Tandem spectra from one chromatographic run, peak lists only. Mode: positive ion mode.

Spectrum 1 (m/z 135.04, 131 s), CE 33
mz,Abund
88.92,1.000
135.05,0.261

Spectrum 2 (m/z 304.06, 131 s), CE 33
mz,Abund
199.16,0.260
286.41,0.313
287.12,1.000

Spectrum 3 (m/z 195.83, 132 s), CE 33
mz,Abund
163.17,0.172
163.97,1.000
177.07,0.046
178.02,0.070
181.78,0.045

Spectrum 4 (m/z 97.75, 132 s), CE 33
mz,Abund
54.92,0.016
69.03,0.015
97.86,1.000

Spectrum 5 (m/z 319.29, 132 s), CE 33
mz,Abund
277.13,1.000
278.22,0.142
284.23,0.476
285.23,0.077
301.15,0.175
302.12,0.415
303.21,0.067

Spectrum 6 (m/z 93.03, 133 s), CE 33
mz,Abund
64.05,0.010
74.83,0.016
92.90,1.000

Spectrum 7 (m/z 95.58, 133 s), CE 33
mz,Abund
94.78,0.963
95.86,1.000

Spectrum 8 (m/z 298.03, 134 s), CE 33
mz,Abund
162.96,0.080
280.79,1.000

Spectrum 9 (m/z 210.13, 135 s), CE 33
mz,Abund
191.01,0.284
191.99,1.000
193.05,0.483

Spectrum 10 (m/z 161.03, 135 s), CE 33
mz,Abund
143.90,1.000

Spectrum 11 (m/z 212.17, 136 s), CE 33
mz,Abund
192.08,0.263
193.07,1.000
194.03,0.586
195.03,0.062

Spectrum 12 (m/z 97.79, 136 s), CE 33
mz,Abund
54.92,0.017
68.92,0.009
97.89,1.000

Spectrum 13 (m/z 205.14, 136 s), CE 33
mz,Abund
187.02,0.047
188.05,1.000

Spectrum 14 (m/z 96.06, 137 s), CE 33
mz,Abund
94.91,0.976
95.84,1.000

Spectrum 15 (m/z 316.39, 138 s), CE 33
mz,Abund
101.96,1.000
103.00,0.052
122.99,0.256
184.09,0.094

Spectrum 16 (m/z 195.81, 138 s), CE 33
mz,Abund
163.83,1.000
177.94,0.046
181.68,0.047

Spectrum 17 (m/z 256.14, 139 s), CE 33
mz,Abund
239.20,1.000

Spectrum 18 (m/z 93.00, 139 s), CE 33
mz,Abund
60.70,0.011
74.13,0.023
74.93,0.016
84.98,0.008
92.95,1.000

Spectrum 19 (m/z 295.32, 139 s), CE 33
mz,Abund
223.71,0.666
250.25,0.066
250.97,0.070
261.48,0.127
262.09,0.118
277.11,1.000
278.09,0.055

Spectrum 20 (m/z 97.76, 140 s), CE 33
mz,Abund
96.93,1.000
97.83,0.762

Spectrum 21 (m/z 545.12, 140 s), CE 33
mz,Abund
330.07,0.573
348.05,0.322
366.14,1.000
492.10,0.103
527.33,0.114
528.11,0.518

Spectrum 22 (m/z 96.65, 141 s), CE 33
mz,Abund
95.82,0.619
96.89,1.000

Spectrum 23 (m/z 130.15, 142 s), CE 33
mz,Abund
73.90,0.030
129.98,1.000

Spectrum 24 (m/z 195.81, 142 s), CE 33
mz,Abund
162.92,0.087
163.86,1.000

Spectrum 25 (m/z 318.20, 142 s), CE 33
mz,Abund
121.09,0.042
179.08,0.046
180.23,0.059
187.18,0.148
205.06,0.709
229.13,0.346
247.12,0.563
265.03,1.000
301.03,0.788

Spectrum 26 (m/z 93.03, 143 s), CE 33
mz,Abund
60.99,0.007
93.03,1.000

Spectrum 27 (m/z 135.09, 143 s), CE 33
mz,Abund
89.08,1.000
116.99,0.050
134.93,0.423

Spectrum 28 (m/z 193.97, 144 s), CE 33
mz,Abund
117.06,0.043
160.93,0.041
161.88,0.156
174.99,0.069
176.79,1.000

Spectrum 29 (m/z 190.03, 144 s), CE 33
mz,Abund
172.96,1.000

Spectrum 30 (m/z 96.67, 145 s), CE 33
mz,Abund
68.93,0.007
96.90,1.000

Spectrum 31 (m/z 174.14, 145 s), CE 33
mz,Abund
71.85,0.076
99.88,0.280
113.95,0.179
118.03,0.770
119.03,0.058
130.06,0.049
155.36,0.042
156.11,0.389
157.05,0.125
174.17,1.000

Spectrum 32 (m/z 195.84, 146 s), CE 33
mz,Abund
163.83,1.000
177.91,0.042
181.56,0.053

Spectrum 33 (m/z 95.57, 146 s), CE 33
mz,Abund
94.93,1.000
95.87,0.898

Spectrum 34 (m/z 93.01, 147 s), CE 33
mz,Abund
63.89,0.007
74.86,0.017
91.28,0.030
93.09,1.000

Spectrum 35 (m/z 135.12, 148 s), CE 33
mz,Abund
88.95,1.000
135.00,0.425

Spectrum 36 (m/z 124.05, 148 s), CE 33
mz,Abund
67.78,0.135
106.05,0.157
106.84,1.000
123.90,0.881

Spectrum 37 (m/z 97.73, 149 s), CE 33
mz,Abund
54.96,0.011
97.96,1.000

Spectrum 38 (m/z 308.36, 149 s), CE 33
mz,Abund
272.14,1.000
273.30,0.193

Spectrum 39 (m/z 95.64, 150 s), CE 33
mz,Abund
68.99,0.006
95.95,1.000

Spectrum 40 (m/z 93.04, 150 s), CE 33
mz,Abund
56.96,0.007
60.75,0.017
85.14,0.027
92.92,1.000

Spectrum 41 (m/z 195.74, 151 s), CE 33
mz,Abund
162.83,0.097
163.82,1.000
178.07,0.043
181.77,0.047

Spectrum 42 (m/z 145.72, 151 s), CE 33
mz,Abund
84.88,0.133
85.98,0.114
98.87,0.136
99.90,0.086
113.92,0.654
117.88,0.168
126.89,1.000
127.93,0.712
129.03,0.267
145.88,0.201

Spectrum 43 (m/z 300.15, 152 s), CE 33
mz,Abund
283.20,1.000

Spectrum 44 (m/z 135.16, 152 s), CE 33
mz,Abund
89.00,1.000
135.02,0.378

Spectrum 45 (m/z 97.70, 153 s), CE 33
mz,Abund
54.99,0.008
69.97,0.006
97.84,1.000

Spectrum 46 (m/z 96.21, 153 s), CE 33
mz,Abund
94.91,0.661
95.87,1.000

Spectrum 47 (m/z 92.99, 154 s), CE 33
mz,Abund
57.05,0.005
73.95,0.006
74.88,0.013
90.98,0.014
93.04,1.000

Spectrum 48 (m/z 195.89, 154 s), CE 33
mz,Abund
162.99,0.083
163.93,1.000
178.06,0.045
181.65,0.055

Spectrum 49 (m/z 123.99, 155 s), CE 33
mz,Abund
67.85,0.141
106.15,0.150
106.90,1.000
124.01,0.879

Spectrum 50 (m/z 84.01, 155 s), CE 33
mz,Abund
83.89,1.000

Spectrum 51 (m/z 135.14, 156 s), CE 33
mz,Abund
88.96,1.000
135.17,0.500

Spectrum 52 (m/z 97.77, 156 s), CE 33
mz,Abund
54.98,0.008
68.87,0.016
97.85,1.000

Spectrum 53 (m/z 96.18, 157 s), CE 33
mz,Abund
67.91,0.003
95.82,1.000

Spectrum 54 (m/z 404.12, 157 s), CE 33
mz,Abund
206.99,0.223
225.08,1.000

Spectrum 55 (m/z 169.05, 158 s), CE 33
mz,Abund
151.04,1.000

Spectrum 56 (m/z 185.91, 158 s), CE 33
mz,Abund
109.99,0.367
110.93,0.043
167.06,0.179
168.16,0.070
168.97,1.000

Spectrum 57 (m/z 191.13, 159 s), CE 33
mz,Abund
105.01,0.046
130.10,0.231
130.94,0.063
146.90,0.054
160.10,0.045
161.05,0.230
162.04,0.093
172.47,0.418
173.20,1.000
174.01,0.192

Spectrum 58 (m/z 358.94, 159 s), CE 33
mz,Abund
190.03,0.207
190.99,1.000

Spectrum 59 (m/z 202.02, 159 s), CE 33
mz,Abund
101.83,0.043
145.10,0.044
182.99,0.122
184.17,0.174
185.12,1.000

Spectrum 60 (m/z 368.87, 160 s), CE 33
mz,Abund
109.93,0.053
184.93,1.000

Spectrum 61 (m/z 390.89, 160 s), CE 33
mz,Abund
206.21,0.090
207.03,1.000

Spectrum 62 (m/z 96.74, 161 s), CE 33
mz,Abund
95.87,0.763
96.84,1.000

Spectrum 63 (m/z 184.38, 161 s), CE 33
mz,Abund
109.07,0.163
109.95,1.000
166.07,0.066
167.05,0.399

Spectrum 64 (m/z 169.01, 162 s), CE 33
mz,Abund
140.94,0.042
150.12,0.211
151.05,1.000

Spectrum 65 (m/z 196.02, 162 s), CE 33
mz,Abund
162.96,0.076
163.80,1.000
181.76,0.054

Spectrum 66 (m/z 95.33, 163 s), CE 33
mz,Abund
93.86,0.892
94.92,1.000

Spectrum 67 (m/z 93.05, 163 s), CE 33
mz,Abund
73.93,0.005
92.97,1.000

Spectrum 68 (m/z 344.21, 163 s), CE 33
mz,Abund
327.28,1.000

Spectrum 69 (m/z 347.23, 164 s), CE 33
mz,Abund
311.36,0.122
328.31,0.109
329.34,1.000
330.26,0.197

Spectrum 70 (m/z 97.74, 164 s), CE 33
mz,Abund
69.06,0.020
69.90,0.007
97.93,1.000

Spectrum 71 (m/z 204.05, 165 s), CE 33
mz,Abund
185.08,0.087
186.05,0.173
186.98,1.000

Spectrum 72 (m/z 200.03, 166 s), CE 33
mz,Abund
153.99,1.000
183.01,0.088

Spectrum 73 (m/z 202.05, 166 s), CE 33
mz,Abund
154.07,0.052
155.04,0.298
155.99,1.000
185.02,0.114

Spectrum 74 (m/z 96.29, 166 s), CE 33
mz,Abund
94.99,0.151
96.00,1.000

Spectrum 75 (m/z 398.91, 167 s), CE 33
mz,Abund
153.91,0.151
200.02,1.000

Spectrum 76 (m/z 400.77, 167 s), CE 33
mz,Abund
154.03,0.108
154.94,0.062
200.04,1.000
201.11,0.906

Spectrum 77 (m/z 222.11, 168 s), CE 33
mz,Abund
84.01,0.096
119.04,0.073
158.92,0.111
161.03,0.203
175.07,0.147
176.99,0.105
178.22,0.081
203.17,0.204
204.14,1.000
205.15,0.313

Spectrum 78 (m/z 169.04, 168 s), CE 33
mz,Abund
141.03,0.076
150.09,0.295
151.07,1.000
151.99,0.292

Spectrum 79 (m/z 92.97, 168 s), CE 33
mz,Abund
60.79,0.034
73.91,0.009
74.97,0.012
92.87,1.000

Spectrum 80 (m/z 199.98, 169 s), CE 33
mz,Abund
153.93,1.000
183.00,0.102

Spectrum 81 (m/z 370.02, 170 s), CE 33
mz,Abund
176.98,0.041
335.28,1.000
352.95,0.047

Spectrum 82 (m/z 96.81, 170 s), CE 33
mz,Abund
68.93,0.007
96.88,1.000

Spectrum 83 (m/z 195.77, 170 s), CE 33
mz,Abund
163.08,0.106
163.90,1.000
177.02,0.049
177.94,0.041
181.71,0.061

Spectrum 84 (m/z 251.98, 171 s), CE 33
mz,Abund
234.97,1.000

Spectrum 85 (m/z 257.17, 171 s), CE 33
mz,Abund
83.88,0.279
129.02,1.000
130.03,0.083
144.13,0.114
212.15,0.059
225.12,0.080
238.06,0.705
239.05,0.538
240.21,0.144

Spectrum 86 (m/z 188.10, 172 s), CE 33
mz,Abund
171.02,1.000

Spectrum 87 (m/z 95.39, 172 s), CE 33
mz,Abund
94.96,1.000

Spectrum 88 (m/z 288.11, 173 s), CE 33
mz,Abund
160.90,0.091
180.17,0.066
217.05,0.089
235.16,0.162
252.42,0.227
253.09,0.676
269.59,0.043
270.83,1.000

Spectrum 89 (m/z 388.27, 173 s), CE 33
mz,Abund
371.28,1.000

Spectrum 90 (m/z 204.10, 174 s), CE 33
mz,Abund
187.05,1.000

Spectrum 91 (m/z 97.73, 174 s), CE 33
mz,Abund
54.96,0.009
68.83,0.015
69.93,0.008
97.93,1.000

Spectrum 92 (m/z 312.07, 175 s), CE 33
mz,Abund
162.90,0.087
294.93,1.000

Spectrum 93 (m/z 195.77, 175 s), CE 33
mz,Abund
163.16,0.194
163.88,1.000
177.03,0.056
178.08,0.048
181.89,0.047

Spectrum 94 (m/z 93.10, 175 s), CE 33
mz,Abund
56.91,0.012
60.85,0.022
75.07,0.006
93.13,1.000

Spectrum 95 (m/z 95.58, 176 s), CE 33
mz,Abund
94.94,0.943
95.98,1.000

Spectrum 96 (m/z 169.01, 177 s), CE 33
mz,Abund
141.06,0.115
150.11,0.377
151.05,1.000

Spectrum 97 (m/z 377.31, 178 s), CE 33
mz,Abund
243.02,1.000
244.11,0.138
359.23,0.163

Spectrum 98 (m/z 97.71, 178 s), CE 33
mz,Abund
54.84,0.019
68.98,0.025
69.95,0.009
97.94,1.000

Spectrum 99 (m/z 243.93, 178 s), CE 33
mz,Abund
198.03,1.000
226.78,0.101

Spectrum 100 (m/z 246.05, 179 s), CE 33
mz,Abund
199.03,0.091
200.02,1.000
201.05,0.067
229.05,0.106

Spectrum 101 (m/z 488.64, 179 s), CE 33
mz,Abund
198.02,0.177
200.09,0.101
243.96,1.000
244.96,0.210
246.09,0.493

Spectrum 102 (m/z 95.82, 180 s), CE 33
mz,Abund
66.90,0.003
95.85,1.000

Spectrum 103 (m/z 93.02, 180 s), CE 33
mz,Abund
60.97,0.019
93.02,1.000

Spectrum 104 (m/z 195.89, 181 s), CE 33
mz,Abund
150.20,0.069
163.26,0.143
163.97,0.705
177.17,0.076
178.02,1.000

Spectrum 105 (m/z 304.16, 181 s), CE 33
mz,Abund
199.00,0.191
219.06,0.082
286.01,0.074
286.83,1.000

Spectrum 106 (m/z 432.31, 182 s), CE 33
mz,Abund
234.17,0.153
252.17,0.143
270.23,0.135
415.32,1.000

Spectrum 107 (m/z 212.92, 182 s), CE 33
mz,Abund
127.90,0.061
166.16,0.080
167.02,0.087
177.26,0.107
179.96,0.125
180.96,0.278
184.12,0.079
194.00,0.200
195.08,1.000
196.15,0.147

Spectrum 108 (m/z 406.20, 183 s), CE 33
mz,Abund
151.07,0.044
167.16,0.050
209.09,1.000
227.21,0.333
374.28,0.999
375.31,0.148
388.58,0.049

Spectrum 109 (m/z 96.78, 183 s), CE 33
mz,Abund
68.96,0.006
96.91,1.000

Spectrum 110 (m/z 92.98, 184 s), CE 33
mz,Abund
60.83,0.016
64.00,0.007
92.88,1.000

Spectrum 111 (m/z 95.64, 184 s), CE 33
mz,Abund
94.96,0.965
95.89,1.000

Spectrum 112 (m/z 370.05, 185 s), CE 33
mz,Abund
176.98,0.169
327.59,0.046
335.16,1.000
352.34,0.071
352.96,0.404

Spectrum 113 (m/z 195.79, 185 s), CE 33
mz,Abund
163.15,0.211
163.87,1.000
177.03,0.055
178.00,0.076
181.91,0.043

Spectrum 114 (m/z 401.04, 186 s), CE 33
mz,Abund
173.95,0.172
190.04,0.297
251.06,0.138
294.95,0.123
351.78,1.000
365.36,0.056
382.49,0.079
383.43,0.085

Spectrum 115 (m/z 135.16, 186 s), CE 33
mz,Abund
88.98,1.000
135.00,0.480

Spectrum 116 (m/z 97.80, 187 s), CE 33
mz,Abund
54.98,0.006
68.85,0.021
97.90,1.000

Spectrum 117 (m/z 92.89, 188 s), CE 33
mz,Abund
73.90,0.009
93.00,1.000

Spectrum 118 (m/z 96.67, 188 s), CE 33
mz,Abund
68.99,0.005
94.98,0.012
96.96,1.000

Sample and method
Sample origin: Nicotiana tabacum
Sample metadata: strain: White Burley; material: leaf; method: LC-MS positive ion mode, Thermo LTQ
Project: M-CMV infected Nicotiana tabacum
